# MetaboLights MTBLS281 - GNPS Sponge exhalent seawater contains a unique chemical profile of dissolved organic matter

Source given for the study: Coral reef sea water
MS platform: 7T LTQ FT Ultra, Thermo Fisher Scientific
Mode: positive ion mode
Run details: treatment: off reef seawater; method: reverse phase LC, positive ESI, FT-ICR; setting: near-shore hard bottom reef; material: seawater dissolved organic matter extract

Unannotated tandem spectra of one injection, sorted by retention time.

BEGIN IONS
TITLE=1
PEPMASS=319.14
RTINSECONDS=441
301.088 999
261.119 987
302.060 210
275.159 210
273.144 166
300.231 115
257.080 113
274.081 100
283.106 93
291.245 78
END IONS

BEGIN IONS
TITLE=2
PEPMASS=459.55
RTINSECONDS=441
441.080 999
442.125 892
423.049 202
415.185 158
424.211 154
416.173 109
414.049 93
413.065 88
397.162 87
440.522 84
END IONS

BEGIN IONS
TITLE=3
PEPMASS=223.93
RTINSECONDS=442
206.068 999
205.083 577
177.008 170
178.086 166
180.113 128
163.976 109
214.824 103
162.978 100
207.021 99
164.945 90
END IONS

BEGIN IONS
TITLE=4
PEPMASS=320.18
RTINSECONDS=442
302.134 999
303.086 178
276.180 165
274.164 160
258.217 100
284.081 91
292.179 82
260.164 82
262.164 76
201.089 75
END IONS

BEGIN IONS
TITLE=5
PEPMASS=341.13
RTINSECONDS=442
323.101 999
322.153 288
324.091 183
295.209 167
305.081 119
297.060 108
331.948 96
280.120 79
312.953 74
296.084 59
END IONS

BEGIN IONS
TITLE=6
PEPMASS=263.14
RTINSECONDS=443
245.046 999
244.199 222
116.011 210
246.088 193
217.033 178
219.066 109
235.136 98
221.053 87
233.025 79
119.996 65
END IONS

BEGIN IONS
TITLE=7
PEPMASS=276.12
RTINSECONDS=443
258.139 999
232.045 243
259.096 241
216.091 167
230.156 134
248.159 116
257.106 96
240.090 73
234.048 65
202.087 61
END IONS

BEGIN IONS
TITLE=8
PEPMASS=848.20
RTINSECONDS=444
830.001 999
804.302 222
829.079 192
830.881 169
758.939 134
800.471 131
768.488 121
812.386 115
776.565 110
825.787 107
END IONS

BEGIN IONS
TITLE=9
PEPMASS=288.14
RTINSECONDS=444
252.104 999
270.119 492
234.055 98
244.124 79
228.082 53
271.094 45
242.128 44
END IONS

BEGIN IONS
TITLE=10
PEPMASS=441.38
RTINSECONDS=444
423.089 999
424.108 456
397.208 156
405.025 137
406.068 84
395.122 79
379.189 70
398.190 69
396.085 59
381.100 53
END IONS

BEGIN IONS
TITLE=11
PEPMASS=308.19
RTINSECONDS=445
290.122 999
289.104 201
262.172 169
264.173 152
291.043 133
248.153 127
272.125 101
298.907 65
244.272 61
263.068 60
END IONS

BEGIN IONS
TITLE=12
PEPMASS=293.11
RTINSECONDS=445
275.115 999
147.038 829
274.159 510
247.048 106
276.099 105
249.098 103
246.150 89
248.186 79
257.234 62
230.175 57
END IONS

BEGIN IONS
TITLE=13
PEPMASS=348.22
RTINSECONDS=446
330.129 999
331.163 406
304.183 211
302.139 200
288.181 134
312.134 113
289.039 111
303.115 110
329.324 88
286.067 77
END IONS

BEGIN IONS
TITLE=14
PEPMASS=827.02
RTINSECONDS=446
809.179 999
808.249 683
790.311 254
782.313 243
783.078 193
791.474 160
784.538 151
655.230 149
652.391 132
622.380 106
END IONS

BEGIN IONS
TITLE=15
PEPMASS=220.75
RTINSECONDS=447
202.130 999
203.094 236
END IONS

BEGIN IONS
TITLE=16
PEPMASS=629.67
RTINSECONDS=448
611.205 999
612.151 839
594.076 161
585.152 160
567.252 133
586.205 124
620.505 120
593.093 107
566.292 76
568.227 72
END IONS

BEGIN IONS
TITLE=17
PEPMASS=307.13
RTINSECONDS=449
289.098 999
288.191 380
307.128 290
245.135 177
290.103 143
263.089 124
261.048 115
262.115 113
260.162 101
271.102 98
END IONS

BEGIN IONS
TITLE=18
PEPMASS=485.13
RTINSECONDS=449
467.145 999
466.187 598
441.157 218
440.186 203
449.081 191
468.122 180
448.124 111
475.753 100
439.069 96
422.089 75
END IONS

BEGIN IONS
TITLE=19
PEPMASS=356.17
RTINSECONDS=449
338.109 999
339.054 314
311.077 221
320.171 158
312.167 141
337.200 136
310.132 101
296.155 71
264.989 65
294.227 61
END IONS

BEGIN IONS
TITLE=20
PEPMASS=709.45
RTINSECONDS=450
691.164 999
692.183 343
673.062 173
665.144 129
647.124 85
674.037 80
561.298 76
655.160 75
508.135 72
609.746 45
END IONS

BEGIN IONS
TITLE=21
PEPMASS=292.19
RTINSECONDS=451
274.147 999
292.187 423
246.149 164
275.056 157
248.199 148
247.207 126
257.118 123
215.068 111
256.116 87
232.094 76
END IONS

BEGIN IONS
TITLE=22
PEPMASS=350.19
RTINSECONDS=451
332.161 999
333.115 152
306.157 132
331.174 113
304.138 111
314.178 72
288.191 65
291.125 55
290.266 55
305.103 44
END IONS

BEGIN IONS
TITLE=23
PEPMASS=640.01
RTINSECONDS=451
622.140 999
621.264 823
623.228 239
604.188 206
596.223 172
603.147 151
595.159 145
631.040 109
594.326 86
578.170 85
END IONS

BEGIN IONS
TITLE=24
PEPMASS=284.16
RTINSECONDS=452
266.110 999
240.079 130
170.026 73
248.114 71
224.052 66
222.124 62
END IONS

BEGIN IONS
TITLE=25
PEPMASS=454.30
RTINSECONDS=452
436.155 999
323.141 325
437.131 316
269.051 178
418.149 129
419.072 119
410.277 93
408.141 87
411.249 77
392.136 65
END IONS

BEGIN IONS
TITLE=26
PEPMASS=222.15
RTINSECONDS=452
204.036 999
150.022 412
205.049 187
107.949 185
203.097 182
194.070 163
176.059 143
148.012 116
178.027 113
177.024 102
END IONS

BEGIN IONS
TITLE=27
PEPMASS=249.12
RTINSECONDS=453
231.098 999
203.127 304
205.103 113
231.994 85
187.968 75
230.160 66
207.027 64
END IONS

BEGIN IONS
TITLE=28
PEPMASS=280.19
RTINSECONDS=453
262.082 999
234.099 174
236.138 147
263.137 125
182.031 105
164.096 103
220.142 74
243.975 72
252.250 72
163.066 70
END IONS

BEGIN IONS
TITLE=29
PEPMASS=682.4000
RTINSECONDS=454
664.177 999
665.231 388
638.305 170
646.082 154
639.081 95
620.485 90
663.467 89
622.292 85
617.707 68
646.816 61
END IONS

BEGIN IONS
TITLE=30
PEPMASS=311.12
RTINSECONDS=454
293.077 999
265.102 149
294.135 147
267.118 135
292.233 85
283.092 77
275.056 66
249.008 66
266.145 56
279.089 49
END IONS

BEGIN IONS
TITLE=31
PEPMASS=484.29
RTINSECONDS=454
466.122 999
467.070 289
440.255 217
448.051 194
449.054 90
438.202 81
465.271 80
422.175 59
475.167 55
439.155 42
END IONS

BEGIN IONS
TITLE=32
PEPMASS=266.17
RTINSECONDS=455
178.071 999
248.036 371
220.118 79
222.059 63
230.115 43
END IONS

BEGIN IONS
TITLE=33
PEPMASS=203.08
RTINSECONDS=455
156.991 999
184.884 660
175.012 255
161.022 45
END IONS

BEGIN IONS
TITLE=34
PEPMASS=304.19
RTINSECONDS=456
286.108 999
287.064 774
258.119 191
260.165 181
268.162 101
244.120 100
285.126 84
276.120 74
230.186 70
123.086 68
END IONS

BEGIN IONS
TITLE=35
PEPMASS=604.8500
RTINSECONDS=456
587.087 999
586.107 691
569.147 167
568.122 136
561.123 120
560.087 113
588.032 108
568.642 88
550.137 68
559.264 67
END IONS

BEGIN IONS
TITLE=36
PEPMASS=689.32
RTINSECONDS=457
671.228 999
670.707 340
679.826 332
645.184 294
653.278 152
654.099 134
670.137 126
626.339 124
644.362 107
667.640 107
END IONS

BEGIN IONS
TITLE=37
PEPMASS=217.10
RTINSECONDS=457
143.995 999
171.045 180
173.023 169
199.070 94
156.126 50
END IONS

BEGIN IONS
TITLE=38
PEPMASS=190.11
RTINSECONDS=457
171.976 999
143.979 499
161.966 146
147.938 59
173.057 47
END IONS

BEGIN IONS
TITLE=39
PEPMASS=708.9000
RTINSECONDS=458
690.147 999
691.157 859
664.326 216
672.004 188
655.124 150
665.216 139
672.858 133
699.909 127
692.084 118
673.371 108
END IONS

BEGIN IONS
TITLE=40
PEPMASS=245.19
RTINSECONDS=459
85.948 999
227.016 630
199.094 280
131.985 159
228.079 136
217.115 98
200.091 74
201.072 74
168.976 67
186.085 50
END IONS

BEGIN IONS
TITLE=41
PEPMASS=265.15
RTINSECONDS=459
247.068 999
203.134 201
221.096 123
219.197 118
237.021 104
248.150 86
229.121 62
205.183 60
179.125 49
182.111 45
END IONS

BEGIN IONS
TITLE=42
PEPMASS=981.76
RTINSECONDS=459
963.163 999
763.964 166
757.913 146
921.247 142
963.966 125
847.223 113
951.694 94
612.397 93
516.238 92
937.351 88
END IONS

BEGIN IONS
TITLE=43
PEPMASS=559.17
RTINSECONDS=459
541.161 999
542.107 196
540.258 195
514.209 163
515.161 151
523.233 148
549.970 109
522.423 105
496.195 79
504.892 64
END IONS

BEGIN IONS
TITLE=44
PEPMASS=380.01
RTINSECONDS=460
361.996 999
334.062 142
361.172 120
317.996 106
290.044 97
336.155 70
276.042 59
274.964 55
END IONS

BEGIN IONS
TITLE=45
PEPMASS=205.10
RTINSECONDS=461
187.035 999
158.971 819
177.017 300
188.045 262
163.118 212
176.209 115
160.955 111
196.088 87
148.992 76
160.007 65
END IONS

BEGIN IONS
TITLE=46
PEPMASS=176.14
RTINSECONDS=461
119.973 999
105.923 647
158.115 527
93.923 316
147.986 305
134.014 236
130.078 179
147.123 131
134.894 93
83.085 88
END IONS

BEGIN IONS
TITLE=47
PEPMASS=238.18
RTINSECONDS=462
220.024 999
182.201 225
221.070 189
210.072 157
192.049 136
178.083 102
194.021 76
196.165 55
193.194 52
223.066 50
END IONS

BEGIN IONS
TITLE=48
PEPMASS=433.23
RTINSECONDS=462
415.114 999
416.105 431
397.104 155
389.294 151
387.111 97
302.124 88
398.044 88
284.047 81
414.253 75
372.184 72
END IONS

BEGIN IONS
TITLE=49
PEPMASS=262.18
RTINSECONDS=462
244.100 999
216.086 291
146.033 276
245.039 275
161.010 226
218.160 160
162.078 125
234.092 118
220.066 107
217.067 106
END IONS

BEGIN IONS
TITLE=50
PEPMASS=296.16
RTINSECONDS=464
162.022 999
278.063 686
277.083 152
236.176 137
279.061 71
250.178 69
260.109 59
252.094 46
END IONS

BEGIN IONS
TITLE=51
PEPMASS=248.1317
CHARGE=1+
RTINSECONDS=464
248.131 999
230.138 505
202.028 503
198.117 290
184.095 153
229.097 141
167.039 99
231.058 63
204.095 57
187.105 35
END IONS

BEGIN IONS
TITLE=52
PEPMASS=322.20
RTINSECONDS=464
304.092 999
276.157 214
305.130 129
278.145 108
286.124 104
294.198 100
258.088 75
262.110 74
260.115 61
287.002 44
END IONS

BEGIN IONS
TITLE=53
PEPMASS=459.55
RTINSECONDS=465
441.163 999
442.168 983
415.104 190
423.201 177
416.167 175
414.239 149
424.132 142
398.062 112
443.085 110
397.104 95
END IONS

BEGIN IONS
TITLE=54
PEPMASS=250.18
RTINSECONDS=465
232.018 999
204.048 107
233.039 97
190.058 77
206.081 70
222.054 61
208.040 51
191.125 49
240.905 46
158.014 46
END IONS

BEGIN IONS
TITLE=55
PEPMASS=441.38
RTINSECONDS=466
423.140 999
424.084 499
405.023 173
397.190 131
398.131 125
395.111 95
379.227 94
406.098 66
396.135 60
409.168 59
END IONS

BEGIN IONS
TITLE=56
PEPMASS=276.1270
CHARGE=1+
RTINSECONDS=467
258.111 999
230.112 198
259.047 166
216.064 133
232.134 123
257.211 109
240.037 106
248.165 93
234.180 65
246.156 64
END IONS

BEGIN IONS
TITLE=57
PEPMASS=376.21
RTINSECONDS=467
358.164 999
314.196 314
359.124 292
357.182 192
330.193 112
332.213 109
340.188 87
315.236 84
331.169 77
348.130 58
END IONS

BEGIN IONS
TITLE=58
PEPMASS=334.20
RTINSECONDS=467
316.201 999
334.204 860
317.101 254
290.069 167
205.070 141
298.158 141
288.059 133
274.138 113
306.086 78
289.084 62
END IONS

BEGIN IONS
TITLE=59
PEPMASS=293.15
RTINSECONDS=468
275.094 999
274.115 190
249.234 127
247.097 118
276.045 103
231.229 92
246.117 71
218.106 69
265.020 62
248.193 60
END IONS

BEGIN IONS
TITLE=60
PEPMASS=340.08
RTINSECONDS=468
322.142 999
321.147 250
304.058 120
323.044 117
294.124 114
296.175 99
159.031 82
280.216 75
295.068 49
277.157 46
END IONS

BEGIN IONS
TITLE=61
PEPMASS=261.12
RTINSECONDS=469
243.017 999
261.121 237
219.100 125
244.063 73
242.150 64
215.059 64
217.183 50
END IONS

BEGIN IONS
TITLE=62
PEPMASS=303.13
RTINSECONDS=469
285.045 999
284.202 311
243.125 175
257.127 160
259.174 153
286.053 149
241.090 112
258.089 103
225.045 85
256.144 82
END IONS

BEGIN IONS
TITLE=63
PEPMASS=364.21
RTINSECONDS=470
346.171 999
347.095 339
318.154 328
332.173 260
345.168 253
319.148 158
320.175 156
328.131 112
302.220 107
304.201 102
END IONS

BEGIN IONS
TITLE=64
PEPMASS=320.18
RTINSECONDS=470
302.146 999
274.105 296
276.084 187
303.118 184
284.095 108
260.025 106
258.135 79
292.148 77
310.808 68
288.021 65
END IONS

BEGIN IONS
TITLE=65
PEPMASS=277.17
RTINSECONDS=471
259.134 999
260.058 542
231.061 186
233.083 135
247.126 118
217.060 109
249.066 86
218.136 67
235.021 67
241.185 61
END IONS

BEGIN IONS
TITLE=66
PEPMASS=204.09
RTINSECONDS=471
185.994 999
125.956 401
168.053 274
176.151 221
162.072 148
187.110 146
136.006 121
138.121 71
158.006 66
143.970 56
END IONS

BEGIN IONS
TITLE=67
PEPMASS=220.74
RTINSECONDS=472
202.053 999
203.034 988
175.040 162
177.045 147
204.097 144
176.062 114
192.027 107
191.033 98
174.085 94
178.003 89
END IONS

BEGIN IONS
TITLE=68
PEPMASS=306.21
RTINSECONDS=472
288.120 999
289.065 282
260.163 185
262.166 164
287.150 147
278.258 102
261.131 98
270.138 97
246.135 75
232.184 58
END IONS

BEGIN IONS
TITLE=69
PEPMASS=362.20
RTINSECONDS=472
344.110 999
318.198 799
345.103 265
343.135 202
316.163 169
326.227 123
317.213 112
319.281 87
300.110 84
327.108 73
END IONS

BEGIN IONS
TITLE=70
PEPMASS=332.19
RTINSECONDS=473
314.101 999
315.082 291
288.208 223
286.239 198
296.065 145
304.213 114
272.222 106
270.176 97
260.194 61
289.098 56
END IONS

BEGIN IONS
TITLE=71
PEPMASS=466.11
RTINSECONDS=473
448.159 999
447.265 535
338.127 395
140.035 175
449.226 168
430.113 149
422.249 149
421.154 139
336.044 122
420.151 87
END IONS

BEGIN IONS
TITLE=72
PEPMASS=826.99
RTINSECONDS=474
808.332 999
809.192 546
783.194 285
791.272 182
746.947 178
814.600 166
785.844 153
790.229 147
753.765 146
746.058 84
END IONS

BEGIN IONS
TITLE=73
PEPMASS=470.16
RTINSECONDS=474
452.166 999
451.162 513
453.096 299
434.177 139
285.100 130
425.154 119
426.331 116
423.962 115
435.101 80
437.975 75
END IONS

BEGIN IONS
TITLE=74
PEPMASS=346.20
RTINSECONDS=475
328.158 999
329.040 399
248.107 215
300.181 203
302.186 200
310.140 107
284.252 106
274.161 85
272.181 81
301.131 78
END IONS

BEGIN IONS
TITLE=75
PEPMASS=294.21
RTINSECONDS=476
276.148 999
277.069 134
248.108 124
250.132 96
275.134 94
234.032 83
266.101 66
236.066 64
232.193 59
258.209 58
END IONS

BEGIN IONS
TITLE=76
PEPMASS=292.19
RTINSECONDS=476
274.093 999
246.042 190
275.166 179
99.876 119
248.128 108
256.087 101
147.054 89
234.043 86
264.063 84
232.071 82
END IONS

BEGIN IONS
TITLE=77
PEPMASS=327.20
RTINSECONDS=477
132.995 999
309.111 623
177.040 392
221.023 255
239.149 224
283.102 213
265.148 103
310.130 98
281.107 83
290.971 74
END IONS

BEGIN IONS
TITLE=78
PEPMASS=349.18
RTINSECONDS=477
331.102 999
330.219 321
332.176 184
305.173 160
313.125 136
303.125 121
304.221 113
287.115 90
302.201 83
288.066 75
END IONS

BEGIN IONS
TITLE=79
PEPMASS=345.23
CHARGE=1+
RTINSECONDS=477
328.168 999
327.078 621
248.162 115
300.186 101
301.231 56
299.117 44
234.149 42
309.149 41
326.210 41
END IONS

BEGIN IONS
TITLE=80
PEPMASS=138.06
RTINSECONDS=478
109.921 999
95.927 460
119.906 202
96.881 167
120.969 77
93.049 56
110.965 40
END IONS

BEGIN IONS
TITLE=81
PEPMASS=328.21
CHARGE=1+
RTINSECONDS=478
310.093 999
311.068 225
284.068 201
133.021 191
282.040 143
292.071 132
133.966 117
178.020 110
268.249 94
240.051 85
END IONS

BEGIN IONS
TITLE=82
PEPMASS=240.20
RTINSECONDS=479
166.060 999
222.056 246
223.067 40
END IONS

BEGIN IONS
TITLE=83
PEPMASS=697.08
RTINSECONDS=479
679.131 999
678.202 749
652.185 216
661.043 211
680.332 201
653.316 196
687.446 175
660.366 112
637.359 91
685.574 88
END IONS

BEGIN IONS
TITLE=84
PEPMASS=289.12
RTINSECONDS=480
271.056 999
253.079 209
245.067 90
228.227 78
270.124 57
END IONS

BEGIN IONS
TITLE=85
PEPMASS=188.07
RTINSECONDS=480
169.937 999
141.975 153
145.983 70
125.982 53
160.120 45
END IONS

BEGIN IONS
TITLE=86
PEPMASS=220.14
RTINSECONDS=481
202.002 999
177.997 287
174.058 169
203.041 168
205.015 163
136.942 127
192.082 114
176.031 105
189.075 75
177.061 55
END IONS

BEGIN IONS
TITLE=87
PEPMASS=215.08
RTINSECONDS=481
169.018 999
196.968 163
154.152 75
196.127 48
187.004 41
END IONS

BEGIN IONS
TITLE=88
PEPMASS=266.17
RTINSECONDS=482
248.068 999
234.099 177
220.147 160
248.971 85
222.191 78
204.129 60
206.070 59
178.024 57
216.136 53
END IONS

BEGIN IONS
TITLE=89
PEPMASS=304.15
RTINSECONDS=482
286.086 999
258.149 836
285.167 150
260.195 142
287.048 93
230.169 63
244.145 63
205.167 60
216.132 57
268.156 56
END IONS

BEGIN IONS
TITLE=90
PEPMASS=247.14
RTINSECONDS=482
229.106 999
203.048 92
230.045 68
232.106 58
201.092 54
219.026 52
202.085 46
END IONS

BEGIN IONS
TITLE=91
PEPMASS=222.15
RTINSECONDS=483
130.966 999
204.025 981
120.902 888
163.013 678
205.095 191
147.953 128
203.112 127
175.999 118
102.964 114
180.064 87
END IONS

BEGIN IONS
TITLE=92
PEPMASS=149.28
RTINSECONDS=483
120.907 999
131.107 730
106.915 717
107.936 666
122.034 295
101.070 287
93.041 250
73.015 189
83.011 157
105.931 154
END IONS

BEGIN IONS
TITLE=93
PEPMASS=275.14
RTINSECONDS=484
257.061 999
247.271 99
231.055 85
258.093 76
229.007 74
245.131 72
256.185 57
233.121 51
END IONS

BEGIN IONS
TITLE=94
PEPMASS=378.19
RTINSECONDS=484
360.204 999
361.119 340
359.160 294
334.176 150
332.110 134
342.192 97
333.181 77
318.012 63
316.110 62
280.239 41
END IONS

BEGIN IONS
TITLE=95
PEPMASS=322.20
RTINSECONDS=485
304.185 999
276.134 182
305.085 137
278.127 111
264.099 87
262.119 81
286.139 80
260.139 67
294.100 59
166.011 57
END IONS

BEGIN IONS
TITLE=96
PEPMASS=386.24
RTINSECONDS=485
368.109 999
341.098 978
369.124 229
342.186 161
340.109 100
350.099 93
351.071 64
358.220 59
323.179 58
324.138 55
END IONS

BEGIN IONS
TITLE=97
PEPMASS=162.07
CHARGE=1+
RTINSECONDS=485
119.908 999
118.925 487
137.907 73
133.989 48
END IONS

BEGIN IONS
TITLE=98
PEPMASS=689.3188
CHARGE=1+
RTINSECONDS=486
671.193 999
670.436 321
645.385 220
672.217 187
652.996 135
643.177 107
679.696 83
615.481 68
543.170 64
644.582 63
END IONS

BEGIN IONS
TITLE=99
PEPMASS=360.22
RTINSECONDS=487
342.235 999
343.046 361
316.244 170
262.132 135
341.153 125
314.212 97
324.126 94
315.169 61
300.204 54
296.116 51
END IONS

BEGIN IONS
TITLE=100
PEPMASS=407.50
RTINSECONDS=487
389.118 999
390.202 676
371.129 149
362.158 147
361.143 144
372.096 137
363.211 119
364.179 95
348.230 85
346.282 78
END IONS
